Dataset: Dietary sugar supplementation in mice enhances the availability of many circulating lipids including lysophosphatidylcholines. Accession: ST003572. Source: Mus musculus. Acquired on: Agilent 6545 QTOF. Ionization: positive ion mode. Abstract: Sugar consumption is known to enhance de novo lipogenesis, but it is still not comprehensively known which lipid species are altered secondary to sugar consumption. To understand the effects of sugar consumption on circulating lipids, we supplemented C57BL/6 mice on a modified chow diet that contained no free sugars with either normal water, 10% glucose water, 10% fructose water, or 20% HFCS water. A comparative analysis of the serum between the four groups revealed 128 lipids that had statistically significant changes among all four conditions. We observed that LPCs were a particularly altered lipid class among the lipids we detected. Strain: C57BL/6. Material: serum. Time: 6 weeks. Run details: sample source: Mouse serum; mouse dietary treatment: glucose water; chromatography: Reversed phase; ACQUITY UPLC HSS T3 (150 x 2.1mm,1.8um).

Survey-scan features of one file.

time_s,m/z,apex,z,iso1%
81,432.3,1.6e3,-,-
81,169.1,1.3e3,-,-
81,232.2,1.3e3,-,-
81,198.1,1.2e3,-,-
81,302.2,1.0e3,-,-
81,174.1,1.0e3,-,-
81,150.1,8.7e2,-,-
81,201.2,7.5e2,-,-
81,189.1,6.7e2,-,-
81,212.1,6.6e2,-,-
81,153.1,6.3e2,-,-
81,239.2,6.0e2,-,-
81,262.2,5.6e2,-,-
81,214.1,5.5e2,-,-
81,222.1,5.2e2,-,-
81,242.2,5.1e2,-,-
81,178.1,4.6e2,-,-
81,496.3,4.3e2,-,-
81,253.2,4.1e2,-,-
81,246.1,3.8e2,-,-
81,225.2,3.6e2,-,-
81,238.1,3.3e2,-,-
81,221.1,3.3e2,-,-
81,268.2,3.2e2,-,-
81,344.2,1.5e3,-,-
81,171.1,1.4e3,-,-
81,305.1,1.4e3,-,-
81,188.1,9.5e2,-,-
81,201.1,8.1e2,-,-
81,199.1,7.9e2,-,-
81,156.1,7.4e2,-,-
81,157.1,6.9e2,-,-
81,226.2,6.4e2,-,-
81,173.1,6.2e2,-,-
81,209.1,5.6e2,-,-
81,216.2,5.5e2,-,-
81,208.1,5.4e2,-,-
81,157.1,5.4e2,-,-
81,430.3,5.3e2,-,-
81,314.2,4.9e2,-,-
81,474.3,4.4e2,-,-
81,215.1,4.4e2,-,-
81,191.1,4.4e2,-,-
81,186.1,4.2e2,-,-
81,235.2,4.1e2,-,-
81,228.1,3.8e2,-,-
81,228.2,3.8e2,-,-
81,309.2,3.4e2,-,-
81,256.2,3.1e2,-,-
81,754.4,3.1e2,-,-
81,273.1,3.0e2,-,-
81,244.1,2.8e2,-,-
82,235.2,1.6e3,-,-
82,481.3,1.6e3,-,-
82,652.4,1.3e3,1,43
82,155.2,1.3e3,-,-
82,490.3,1.3e3,-,-
82,446.3,1.3e3,-,-
82,197.2,1.2e3,-,-
82,402.2,1.1e3,-,-
82,193.2,1.1e3,-,-
82,276.1,1.1e3,1,26
82,150.1,1.0e3,-,-
82,599.4,9.8e2,-,-
82,358.2,9.8e2,-,-
82,241.2,9.4e2,-,-
82,578.3,9.3e2,1,36
82,216.1,9.2e2,-,-
82,155.1,8.5e2,-,-
82,433.3,8.2e2,-,-
82,213.1,7.6e2,-,-
82,666.4,7.5e2,-,-
82,170.1,7.2e2,-,-
82,170.0,6.8e2,-,-
82,200.1,6.7e2,-,-
82,506.3,6.5e2,-,-
82,198.2,5.9e2,-,-
82,550.3,5.8e2,-,-
82,518.3,5.8e2,-,-
82,252.2,5.6e2,-,-
82,185.2,5.6e2,-,-
82,710.4,5.4e2,-,-
82,178.1,5.0e2,-,-
82,236.2,4.9e2,-,-
82,740.5,4.9e2,-,-
82,227.1,4.6e2,-,-
82,190.1,4.5e2,-,-
82,237.1,4.0e2,-,-
82,421.2,3.7e2,-,-
82,173.1,3.4e2,-,-
82,562.3,3.4e2,-,-
82,264.1,3.1e2,-,-
82,279.2,2.8e2,-,-
82,153.1,1.3e3,-,-
82,179.1,1.2e3,-,-
82,495.2,1.2e3,-,-
82,534.3,1.1e3,-,-
82,181.1,1.1e3,-,-
82,246.2,1.1e3,-,-
82,696.4,9.0e2,-,-
